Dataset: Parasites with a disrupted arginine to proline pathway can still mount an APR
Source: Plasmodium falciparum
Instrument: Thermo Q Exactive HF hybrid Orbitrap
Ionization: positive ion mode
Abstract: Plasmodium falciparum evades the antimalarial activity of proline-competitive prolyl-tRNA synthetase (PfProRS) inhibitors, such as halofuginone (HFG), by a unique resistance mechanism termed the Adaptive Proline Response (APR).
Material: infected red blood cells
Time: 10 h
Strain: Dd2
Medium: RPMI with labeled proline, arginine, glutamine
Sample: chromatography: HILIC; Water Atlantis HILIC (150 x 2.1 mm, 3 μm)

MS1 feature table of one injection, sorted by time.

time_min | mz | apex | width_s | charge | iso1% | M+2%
6.77 | 770.566 | 9.9e5 | 4 | 1 | 56 | -
6.77 | 761.618 | 4.2e5 | 2 | - | - | -
6.77 | 84.619 | 2.8e6 | 1 | - | - | -
6.77 | 190.144 | 1.8e6 | 5 | - | - | -
6.78 | 761.622 | 5.9e5 | 5 | - | - | -
6.79 | 84.619 | 2.9e6 | 4 | - | - | -
6.79 | 84.620 | 2.0e6 | 4 | - | - | -
6.79 | 190.146 | 1.8e6 | 4 | - | - | -
6.79 | 190.395 | 8.3e5 | 5 | - | - | -
6.79 | 84.731 | 7.3e5 | 5 | - | - | -
6.79 | 190.397 | 6.2e5 | 5 | - | - | -
6.79 | 189.640 | 4.5e5 | 4 | - | - | -
6.79 | 125.000 | 3.8e5 | 7 | - | - | -
6.79 | 100.075 | 1.7e6 | 1 | - | - | -
6.80 | 84.284 | 1.5e6 | 3 | - | - | -
6.81 | 84.284 | 1.7e6 | 3 | - | - | -
6.81 | 158.027 | 1.1e6 | 9 | - | - | -
6.81 | 84.285 | 1.0e6 | 3 | - | - | -
6.81 | 84.731 | 7.8e5 | 5 | - | - | -
6.81 | 776.613 | 4.1e5 | 3 | - | - | -
6.81 | 760.615 | 1.1e6 | 5 | 1 | 46 | -
6.81 | 760.634 | 4.5e5 | 5 | - | - | -
6.81 | 758.599 | 4.2e5 | 3 | - | - | -
6.82 | 186.221 | 3.5e6 | 1 | - | - | -
6.82 | 81.617 | 1.5e6 | 1 | - | - | -
6.83 | 82.950 | 4.6e5 | 4 | - | - | -
6.83 | 744.552 | 2.6e6 | 3 | 1 | 47 | -
6.83 | 81.393 | 1.5e6 | 3 | - | - | -
6.83 | 754.535 | 1.0e6 | 4 | 1 | 47 | -
6.83 | 81.505 | 6.5e5 | 3 | - | - | -
6.83 | 747.607 | 5.4e5 | 4 | - | - | -
6.83 | 748.618 | 4.3e5 | 3 | 1 | 49 | -
6.83 | 183.136 | 4.1e5 | 3 | - | - | -
6.84 | 198.185 | 2.9e6 | 2 | - | - | -
6.84 | 81.617 | 2.7e6 | 2 | - | - | -
6.84 | 124.087 | 2.2e6 | 1 | - | - | -
6.84 | 100.075 | 1.8e6 | 3 | - | - | -
6.84 | 81.729 | 1.2e6 | 3 | - | - | -
6.84 | 81.394 | 1.0e6 | 3 | - | - | -
6.84 | 81.729 | 7.4e5 | 3 | - | - | -
6.84 | 742.536 | 6.4e5 | 4 | 1 | 39 | -
6.84 | 183.642 | 5.0e5 | 3 | 2 | 18 | -
6.84 | 81.505 | 4.2e5 | 3 | - | - | -
6.84 | 728.521 | 1.6e6 | 4 | 1 | 47 | -
6.84 | 718.536 | 2.8e6 | 4 | 1 | 42 | -
6.85 | 100.075 | 2.0e6 | 1 | - | - | -
6.85 | 183.640 | 6.3e5 | 4 | 2 | 15 | -
6.85 | 81.618 | 2.2e6 | 2 | - | - | -
6.85 | 793.615 | 1.7e6 | 4 | 1 | 37 | 13
6.85 | 792.603 | 4.9e5 | 3 | - | - | -
6.86 | 81.618 | 1.4e6 | 3 | - | - | -
6.87 | 81.617 | 1.4e6 | 1 | - | - | -
6.87 | 791.600 | 7.9e5 | 4 | - | - | -
6.87 | 774.563 | 5.4e5 | 6 | 1 | 50 | -
6.87 | 198.185 | 3.2e6 | 2 | - | - | -
6.87 | 84.508 | 7.2e5 | 4 | - | - | -
6.88 | 124.087 | 2.5e6 | 1 | 1 | 7 | -
6.88 | 765.584 | 7.1e5 | 2 | 1 | 53 | 10
6.88 | 78.503 | 4.8e5 | 3 | - | - | -
6.88 | 101.071 | 6.9e5 | 2 | - | - | -
6.88 | 81.618 | 6.0e5 | 1 | - | - | -
6.88 | 702.505 | 4.7e5 | 3 | 1 | 35 | -
6.88 | 258.169 | 3.9e5 | 8 | - | - | -
6.88 | 138.127 | 1.3e6 | 1 | - | - | -
6.88 | 74.096 | 6.5e5 | 5 | - | - | -
6.88 | 141.000 | 5.8e5 | 4 | - | - | -
6.89 | 174.136 | 2.9e6 | 1 | - | - | -
6.89 | 371.326 | 6.3e5 | 3 | - | - | -
6.90 | 124.087 | 2.6e6 | 3 | - | - | -
6.90 | 128.131 | 1.1e6 | 1 | - | - | -
6.90 | 692.520 | 7.0e5 | 4 | 1 | 47 | -
6.90 | 141.958 | 5.9e5 | 1 | - | - | -
6.90 | 182.985 | 5.9e5 | 1 | - | - | -
6.90 | 138.127 | 2.2e6 | 1 | - | - | -
6.91 | 198.185 | 3.1e6 | 3 | - | - | -
6.91 | 196.169 | 2.2e6 | 1 | - | - | -
6.91 | 127.125 | 1.0e6 | 2 | - | - | -
6.91 | 776.577 | 7.1e5 | 5 | 1 | 46 | -
6.91 | 778.594 | 4.4e5 | 3 | - | - | -
6.91 | 129.134 | 4.0e5 | 1 | - | - | -
6.92 | 175.139 | 3.1e6 | 1 | - | - | -
6.93 | 678.504 | 1.1e6 | 3 | 1 | 40 | 10
6.93 | 141.000 | 5.3e5 | 2 | - | - | -
6.93 | 120.081 | 4.4e5 | 3 | - | - | -
6.93 | 166.086 | 1.4e6 | 4 | 1 | 9 | -
6.94 | 198.185 | 3.5e6 | 3 | - | - | -
6.94 | 141.958 | 2.2e6 | 1 | - | - | -
6.94 | 182.985 | 2.2e6 | 1 | - | - | -
6.94 | 101.071 | 8.9e5 | 2 | - | - | -
6.94 | 144.982 | 5.6e5 | 11 | - | - | -
6.94 | 159.969 | 4.0e5 | 1 | - | - | -
6.94 | 74.096 | 7.3e5 | 3 | - | - | -
6.95 | 100.075 | 2.2e6 | 2 | - | - | -
6.95 | 158.027 | 1.6e6 | 2 | - | - | -
6.95 | 127.125 | 1.6e6 | 3 | 1 | 11 | 3
6.95 | 218.100 | 5.5e5 | 4 | 1 | 10 | -
6.96 | 187.225 | 7.5e5 | 1 | - | - | -
6.96 | 196.169 | 2.6e6 | 4 | - | - | -
6.97 | 216.085 | 9.2e5 | 22 | - | - | -
6.97 | 101.071 | 8.2e5 | 2 | - | - | -
6.97 | 141.000 | 5.8e5 | 3 | - | - | -
6.98 | 198.185 | 3.4e6 | 1 | - | - | -
6.98 | 118.065 | 5.3e5 | 6 | - | - | -
6.99 | 100.075 | 2.4e6 | 3 | - | - | -
6.99 | 124.087 | 1.2e6 | 2 | - | - | -
6.99 | 231.170 | 1.1e6 | 3 | - | - | -
6.99 | 158.027 | 1.1e6 | 1 | - | - | -
7.00 | 158.027 | 1.6e6 | 4 | - | - | -
7.00 | 231.170 | 1.1e6 | 3 | - | - | -
7.00 | 101.071 | 8.6e5 | 1 | - | - | -
7.00 | 102.128 | 4.0e5 | 1 | - | - | -
7.01 | 198.185 | 3.5e6 | 1 | 1 | 14 | -
7.01 | 196.169 | 2.5e6 | 1 | - | - | -
7.01 | 141.958 | 1.0e6 | 1 | - | - | -
7.01 | 182.985 | 9.7e5 | 1 | - | - | -
7.01 | 124.087 | 1.7e6 | 1 | - | - | -
7.02 | 100.075 | 2.3e6 | 7 | - | - | -
7.02 | 182.081 | 7.6e5 | 1 | - | - | -
7.02 | 141.000 | 5.4e5 | 6 | - | - | -
7.02 | 101.071 | 8.4e5 | 4 | - | - | -
7.03 | 102.128 | 3.9e5 | 4 | - | - | -
7.04 | 182.081 | 1.0e6 | 3 | 1 | 11 | -
7.04 | 124.087 | 2.4e6 | 2 | - | - | -
7.04 | 343.294 | 1.4e6 | 4 | 1 | 22 | 2
7.04 | 365.276 | 8.5e5 | 4 | 1 | 23 | 3
7.05 | 196.169 | 2.6e6 | 3 | - | - | -
7.05 | 124.087 | 2.3e6 | 1 | - | - | -
7.06 | 198.185 | 3.6e6 | 3 | - | - | -
7.06 | 644.425 | 5.4e5 | 3 | 1 | 35 | 7
7.07 | 130.159 | 4.9e5 | 29 | - | - | -
7.08 | 196.169 | 2.4e6 | 3 | - | - | -
7.09 | 141.000 | 4.7e5 | 1 | - | - | -
7.09 | 198.185 | 3.3e6 | 2 | - | - | -
7.09 | 182.985 | 5.7e5 | 5 | - | - | -
7.09 | 141.958 | 5.5e5 | 6 | 1 | 4 | -
7.09 | 102.128 | 3.9e5 | 1 | - | - | -
7.11 | 158.027 | 1.3e6 | 1 | - | - | -
7.12 | 198.185 | 3.4e6 | 3 | 1 | 14 | 1
7.12 | 187.225 | 7.7e5 | 1 | - | - | -
7.12 | 132.102 | 4.0e5 | 1 | - | - | -
7.13 | 196.169 | 2.5e6 | 3 | - | - | -
7.13 | 184.073 | 1.5e6 | 4 | - | - | -
7.13 | 100.075 | 2.3e6 | 5 | - | - | -
7.13 | 678.468 | 2.0e6 | 4 | 1 | 36 | 8
7.14 | 132.102 | 1.6e6 | 1 | - | - | -
7.14 | 141.000 | 5.3e5 | 4 | - | - | -
7.15 | 124.087 | 9.9e5 | 3 | - | - | -
7.15 | 74.096 | 1.3e6 | 1 | - | - | -
7.15 | 86.096 | 7.9e5 | 1 | - | - | -
7.16 | 101.071 | 5.8e5 | 3 | - | - | -
7.16 | 787.666 | 2.7e6 | 4 | 1 | 50 | 12
7.16 | 785.651 | 1.8e6 | 4 | 1 | 46 | -
7.16 | 676.452 | 1.2e6 | 4 | 1 | 39 | -
7.16 | 86.096 | 1.1e6 | 1 | 1 | 5 | -
7.17 | 199.188 | 4.7e5 | 7 | 1 | 7 | -
7.17 | 174.136 | 8.6e5 | 3 | - | - | -
7.18 | 132.102 | 3.5e6 | 2 | 1 | 7 | -
7.18 | 158.027 | 1.4e6 | 4 | - | - | -
7.18 | 86.096 | 1.1e6 | 3 | - | - | -
7.18 | 141.000 | 5.2e5 | 2 | - | - | -
7.19 | 196.169 | 2.6e6 | 2 | - | - | -
7.19 | 146.165 | 9.0e5 | 14 | - | - | -
7.19 | 163.133 | 3.7e5 | 3 | - | - | -
7.20 | 101.071 | 4.2e5 | 1 | - | - | -
7.21 | 102.128 | 4.5e5 | 4 | - | - | -
7.22 | 141.000 | 5.0e5 | 3 | - | - | -
7.22 | 733.620 | 6.7e5 | 3 | 1 | 49 | 11
7.22 | 759.635 | 6.1e5 | 4 | 1 | 48 | 10
7.22 | 664.453 | 5.4e5 | 6 | 1 | 38 | -
7.22 | 757.619 | 4.9e5 | 4 | 1 | 42 | -
7.23 | 100.075 | 2.2e6 | 2 | - | - | -
7.23 | 146.165 | 9.9e5 | 2 | - | - | -
7.23 | 279.093 | 6.7e5 | 31 | - | - | -
7.23 | 74.096 | 3.4e6 | 5 | - | - | -
7.23 | 174.136 | 4.7e5 | 7 | - | - | -
7.23 | 199.189 | 4.0e5 | 1 | - | - | -
7.24 | 118.065 | 5.0e5 | 14 | - | - | -
7.24 | 187.225 | 8.4e5 | 2 | - | - | -
7.24 | 102.128 | 5.1e5 | 10 | - | - | -
7.24 | 144.982 | 3.8e5 | 7 | - | - | -
7.25 | 100.075 | 2.2e6 | 1 | - | - | -
7.25 | 74.096 | 3.3e6 | 2 | 1 | 5 | -
7.26 | 158.027 | 1.3e6 | 4 | - | - | -
7.26 | 187.225 | 8.7e5 | 3 | - | - | -
7.26 | 672.420 | 5.4e5 | 8 | - | - | -
7.26 | 141.000 | 4.8e5 | 2 | - | - | -
7.26 | 666.433 | 6.8e5 | 4 | 1 | 36 | 8
7.26 | 318.166 | 4.8e5 | 21 | - | - | -
7.27 | 100.076 | 2.0e6 | 1 | - | - | -
7.28 | 731.605 | 2.6e6 | 5 | 1 | 45 | 10
7.29 | 132.102 | 1.9e6 | 2 | - | - | -
7.30 | 729.589 | 1.1e6 | 4 | 1 | 48 | -
7.30 | 706.592 | 6.7e5 | 4 | 1 | 22 | 4
7.30 | 132.102 | 2.1e6 | 2 | 1 | 7 | -
7.30 | 86.096 | 9.4e5 | 5 | 1 | 7 | -
7.30 | 118.065 | 4.9e5 | 1 | - | - | -
7.31 | 198.185 | 3.4e6 | 3 | - | - | -
7.31 | 196.169 | 2.6e6 | 3 | - | - | -
7.31 | 158.027 | 1.4e6 | 4 | - | - | -
7.31 | 216.085 | 7.1e5 | 3 | - | - | -
7.31 | 141.000 | 4.6e5 | 3 | - | - | -
7.32 | 100.075 | 2.3e6 | 4 | - | - | -
7.32 | 78.173 | 3.9e5 | 1 | - | - | -
7.33 | 199.189 | 4.1e5 | 1 | - | - | -
7.33 | 184.073 | 1.7e6 | 2 | - | - | -
7.34 | 124.087 | 7.4e5 | 2 | - | - | -
7.34 | 717.589 | 5.9e5 | 5 | 1 | 46 | -
7.34 | 196.169 | 2.5e6 | 2 | - | - | -
7.34 | 260.123 | 5.8e5 | 4 | 1 | 12 | -
7.34 | 187.225 | 8.4e5 | 6 | - | - | -
7.34 | 216.085 | 7.1e5 | 2 | - | - | -
7.35 | 184.073 | 2.6e6 | 3 | 1 | 7 | -
7.35 | 130.159 | 4.5e5 | 3 | - | - | -
7.35 | 636.422 | 1.6e6 | 3 | 1 | 33 | 7
7.35 | 78.173 | 1.3e6 | 2 | - | - | -
7.35 | 78.174 | 8.1e5 | 3 | - | - | -
7.35 | 78.285 | 5.1e5 | 3 | - | - | -
7.35 | 658.404 | 4.0e5 | 3 | 1 | 37 | 7
7.36 | 141.000 | 5.5e5 | 5 | - | - | -
7.36 | 701.557 | 2.6e6 | 4 | 1 | 40 | -
7.36 | 130.159 | 4.6e5 | 4 | - | - | -
7.37 | 196.169 | 2.6e6 | 2 | 1 | 1 | 1
7.37 | 158.027 | 1.4e6 | 4 | - | - | -
7.37 | 726.057 | 5.6e5 | 3 | 1 | 19 | -
7.37 | 118.065 | 5.1e5 | 2 | - | - | -
7.37 | 86.096 | 7.9e5 | 2 | - | - | -
7.37 | 231.116 | 4.0e5 | 38 | - | - | -
7.38 | 104.107 | 8.7e5 | 1 | - | - | -
7.38 | 146.165 | 7.8e5 | 2 | - | - | -
7.38 | 124.087 | 6.9e5 | 2 | - | - | -
7.38 | 78.174 | 5.3e5 | 2 | - | - | -
7.38 | 118.065 | 4.7e5 | 3 | - | - | -
7.38 | 100.075 | 2.0e6 | 3 | - | - | -
7.38 | 199.188 | 4.7e5 | 3 | - | - | -
7.39 | 198.185 | 3.0e6 | 2 | 1 | 13 | 1
7.39 | 196.169 | 2.2e6 | 3 | - | - | -
7.39 | 689.557 | 1.3e6 | 3 | 1 | 35 | 10
7.39 | 124.087 | 7.2e5 | 2 | - | - | -
7.40 | 675.541 | 4.4e5 | 3 | 1 | 44 | 9
7.40 | 247.143 | 4.0e5 | 3 | 1 | 20 | -
7.40 | 146.165 | 7.9e5 | 2 | - | - | -
7.41 | 793.542 | 1.2e6 | 4 | 1 | 38 | 11
7.41 | 711.539 | 8.5e5 | 3 | 1 | 43 | 10
7.41 | 723.539 | 7.8e5 | 5 | 1 | 44 | -
7.41 | 187.225 | 5.7e5 | 3 | - | - | -
7.42 | 269.125 | 7.2e5 | 3 | 1 | 14 | -
7.42 | 228.955 | 2.6e6 | 1 | - | - | -
7.43 | 697.523 | 1.3e6 | 3 | 1 | 46 | 8
7.43 | 74.096 | 1.1e6 | 2 | - | - | -
7.43 | 226.944 | 2.1e6 | 1 | - | - | -
7.43 | 226.941 | 7.9e5 | 2 | - | - | -
7.43 | 226.969 | 3.8e5 | 2 | - | - | -
7.44 | 304.058 | 4.5e5 | 7 | - | - | -
7.44 | 236.071 | 3.4e6 | 8 | - | - | -
7.44 | 186.221 | 2.3e6 | 2 | - | - | -
7.45 | 185.115 | 6.4e5 | 11 | - | - | -
7.46 | 500.904 | 1.2e6 | 7 | 1 | 12 | -
7.46 | 107.727 | 6.7e5 | 8 | - | - | -
7.46 | 78.094 | 6.5e5 | 6 | - | - | -
7.46 | 107.728 | 5.2e5 | 7 | - | - | -
7.46 | 70.541 | 4.5e5 | 6 | - | - | -
7.46 | 90.731 | 4.1e5 | 8 | - | - | -
7.46 | 771.350 | 1.4e6 | 4 | 2 | 146 | -
7.46 | 737.357 | 1.4e6 | 4 | 2 | 48 | -
7.46 | 703.363 | 1.1e6 | 3 | - | - | -
7.46 | 70.540 | 7.2e5 | 6 | - | - | -
7.46 | 669.370 | 6.5e5 | 3 | - | - | -
7.46 | 132.003 | 6.4e5 | 8 | - | - | -
7.46 | 90.730 | 6.0e5 | 8 | - | - | -
7.46 | 85.648 | 5.0e5 | 4 | - | - | -
7.47 | 668.868 | 2.1e6 | 5 | - | - | -
7.47 | 237.074 | 5.1e5 | 4 | - | - | -
7.48 | 91.980 | 1.4e6 | 9 | - | - | -
7.48 | 92.981 | 6.6e5 | 7 | - | - | -
7.48 | 499.904 | 3.4e6 | 7 | - | - | -
7.48 | 296.942 | 4.7e5 | 7 | - | - | -
7.49 | 226.939 | 6.4e5 | 2 | - | - | -
7.49 | 430.897 | 5.7e5 | 7 | - | - | -
7.49 | 227.015 | 5.4e5 | 8 | - | - | -
7.50 | 704.866 | 8.0e5 | 7 | 1 | 13 | -
7.50 | 218.151 | 4.1e5 | 6 | - | - | -
7.50 | 362.938 | 3.9e5 | 2 | - | - | -
7.52 | 226.946 | 2.6e6 | 2 | - | - | -
7.52 | 186.221 | 2.4e6 | 3 | - | - | -
7.53 | 226.971 | 3.9e5 | 2 | - | - | -
7.53 | 100.075 | 1.3e6 | 2 | - | - | -
7.54 | 226.959 | 1.2e6 | 7 | - | - | -
7.54 | 362.918 | 6.3e5 | 2 | - | - | -
7.55 | 226.945 | 2.3e6 | 3 | - | - | -
7.55 | 74.096 | 1.1e6 | 2 | - | - | -
7.56 | 100.075 | 1.7e6 | 1 | - | - | -
7.56 | 196.169 | 1.6e6 | 1 | - | - | -
7.58 | 226.946 | 1.8e6 | 2 | - | - | -
7.58 | 74.096 | 1.6e6 | 2 | - | - | -
7.58 | 102.128 | 6.0e5 | 26 | - | - | -
7.58 | 196.169 | 1.9e6 | 1 | - | - | -
7.58 | 198.185 | 2.5e6 | 3 | - | - | -
7.58 | 100.075 | 1.8e6 | 2 | - | - | -
7.59 | 170.100 | 1.2e6 | 1 | - | - | -
7.60 | 74.096 | 2.0e6 | 2 | - | - | -
7.60 | 164.930 | 6.2e5 | 2 | - | - | -
7.60 | 158.027 | 1.7e6 | 7 | - | - | -
7.60 | 142.948 | 6.7e5 | 2 | - | - | -
7.60 | 141.000 | 5.9e5 | 23 | - | - | -
7.61 | 198.185 | 2.8e6 | 1 | - | - | -
7.62 | 118.086 | 5.0e5 | 3 | - | - | -
7.62 | 510.037 | 3.8e5 | 3 | 1 | 15 | -
7.62 | 216.922 | 2.4e6 | 5 | 1 | 3 | 33
7.62 | 146.165 | 7.2e5 | 8 | - | - | -
7.62 | 80.948 | 6.8e5 | 3 | - | - | -
7.62 | 352.896 | 6.2e5 | 4 | - | - | -
7.62 | 420.884 | 6.0e5 | 5 | 1 | 8 | 43
7.62 | 488.872 | 5.1e5 | 3 | - | - | -
7.62 | 162.050 | 3.9e5 | 4 | - | - | -
7.63 | 80.131 | 3.1e6 | 2 | 1 | 5 | -
7.63 | 124.937 | 4.8e5 | 1 | - | - | -
7.63 | 130.159 | 4.0e5 | 5 | - | - | -
7.63 | 238.087 | 4.3e5 | 5 | - | - | -
7.64 | 306.074 | 2.2e6 | 5 | 1 | 7 | -
7.64 | 196.169 | 2.1e6 | 6 | - | - | -
7.64 | 124.087 | 7.0e5 | 7 | - | - | -
7.64 | 198.185 | 3.1e6 | 2 | - | - | -
7.64 | 436.879 | 2.5e6 | 9 | - | - | -
7.64 | 100.075 | 2.2e6 | 5 | - | - | -
7.64 | 526.848 | 1.4e6 | 5 | 1 | 7 | -
7.64 | 458.861 | 1.4e6 | 7 | 1 | 7 | -
7.64 | 504.866 | 1.4e6 | 7 | 1 | 7 | -
7.64 | 594.835 | 1.0e6 | 4 | 1 | 9 | 5
7.64 | 187.225 | 8.4e5 | 2 | - | - | -
7.64 | 662.822 | 7.1e5 | 3 | 1 | 10 | -
7.64 | 730.810 | 6.2e5 | 2 | - | - | -
7.64 | 572.853 | 4.3e5 | 4 | - | - | -
7.66 | 198.185 | 3.0e6 | 1 | - | - | -
7.66 | 124.937 | 1.7e6 | 2 | - | - | -
7.67 | 390.873 | 2.0e6 | 9 | 1 | 4 | 3
7.67 | 186.912 | 2.0e6 | 3 | - | - | -
7.67 | 368.891 | 1.9e6 | 9 | - | - | -
7.67 | 646.806 | 5.8e5 | 6 | - | - | -
7.67 | 442.259 | 5.4e5 | 3 | 1 | 11 | -
7.67 | 793.542 | 5.2e5 | 5 | 1 | 38 | -
7.67 | 352.875 | 3.3e6 | 7 | 1 | 2 | 2
7.67 | 306.870 | 3.1e6 | 7 | - | - | -
7.67 | 442.844 | 2.8e6 | 6 | 1 | 3 | 4
7.67 | 510.832 | 1.6e6 | 6 | - | - | -
7.67 | 578.819 | 9.1e5 | 6 | - | - | -
7.67 | 448.810 | 6.2e5 | 5 | - | - | -
7.67 | 584.785 | 6.0e5 | 5 | - | - | -
7.67 | 330.893 | 4.6e5 | 5 | - | - | -
7.67 | 420.862 | 4.1e5 | 5 | - | - | -
7.68 | 382.865 | 3.1e6 | 5 | - | - | -
7.68 | 426.828 | 1.5e6 | 5 | - | - | -
7.68 | 516.798 | 8.0e5 | 5 | - | - | -
7.68 | 494.816 | 6.8e5 | 6 | - | - | -
7.68 | 546.788 | 5.3e5 | 4 | - | - | -
7.68 | 684.344 | 4.4e5 | 4 | 1 | 27 | -
7.68 | 328.852 | 4.1e5 | 5 | - | - | -
7.68 | 616.357 | 3.9e5 | 5 | - | - | -
7.68 | 124.937 | 1.8e6 | 2 | - | - | -
7.68 | 278.922 | 8.9e5 | 9 | - | - | -
7.68 | 502.824 | 7.4e5 | 5 | - | - | -
7.68 | 568.769 | 3.9e5 | 5 | - | - | -
7.69 | 404.846 | 2.3e6 | 5 | - | - | -
7.69 | 100.075 | 2.3e6 | 2 | - | - | -
7.69 | 194.115 | 1.1e6 | 3 | 1 | 14 | -
7.69 | 244.896 | 7.9e5 | 7 | - | - | -
7.69 | 524.806 | 5.6e5 | 5 | - | - | -
7.69 | 240.924 | 4.4e5 | 5 | - | - | -
7.69 | 288.859 | 3.9e5 | 5 | - | - | -
7.69 | 118.123 | 5.9e5 | 9 | - | - | -
7.70 | 198.185 | 3.0e6 | 2 | - | - | -
7.70 | 194.115 | 8.7e5 | 2 | - | - | -
7.71 | 74.096 | 2.5e6 | 2 | - | - | -
7.71 | 104.070 | 9.1e5 | 1 | - | - | -
7.71 | 140.068 | 4.2e5 | 7 | - | - | -
7.72 | 87.044 | 5.3e5 | 1 | - | - | -
7.72 | 148.034 | 1.6e6 | 1 | - | - | -
7.72 | 194.115 | 9.4e5 | 1 | - | - | -
7.72 | 106.086 | 5.4e5 | 3 | - | - | -
7.72 | 301.074 | 5.0e5 | 7 | - | - | -
7.73 | 124.937 | 1.4e6 | 4 | - | - | -
7.73 | 74.096 | 3.0e6 | 11 | - | - | -
7.73 | 90.073 | 4.3e5 | 1 | - | - | -
7.74 | 106.086 | 7.2e5 | 3 | - | - | -
7.74 | 124.087 | 6.8e5 | 4 | - | - | -
7.74 | 198.185 | 3.4e6 | 5 | - | - | -
7.74 | 86.060 | 2.9e6 | 2 | - | - | -
7.74 | 196.169 | 2.5e6 | 4 | - | - | -
7.74 | 100.075 | 2.4e6 | 4 | - | - | -
7.74 | 158.027 | 1.4e6 | 7 | - | - | -
7.74 | 152.048 | 6.7e5 | 2 | - | - | -
7.74 | 118.065 | 5.5e5 | 16 | - | - | -
7.75 | 284.009 | 3.6e6 | 2 | 1 | 7 | -
7.75 | 108.084 | 3.0e6 | 2 | - | - | -
7.75 | 90.073 | 8.5e5 | 2 | - | - | -
7.75 | 544.337 | 8.3e5 | 3 | 1 | 26 | -
7.75 | 216.022 | 8.1e5 | 3 | 1 | 4 | -
7.75 | 288.022 | 6.3e5 | 3 | - | - | -
7.75 | 612.323 | 6.1e5 | 3 | 1 | 30 | -
7.75 | 199.188 | 4.9e5 | 15 | - | - | -
7.75 | 419.983 | 4.6e5 | 2 | - | - | -
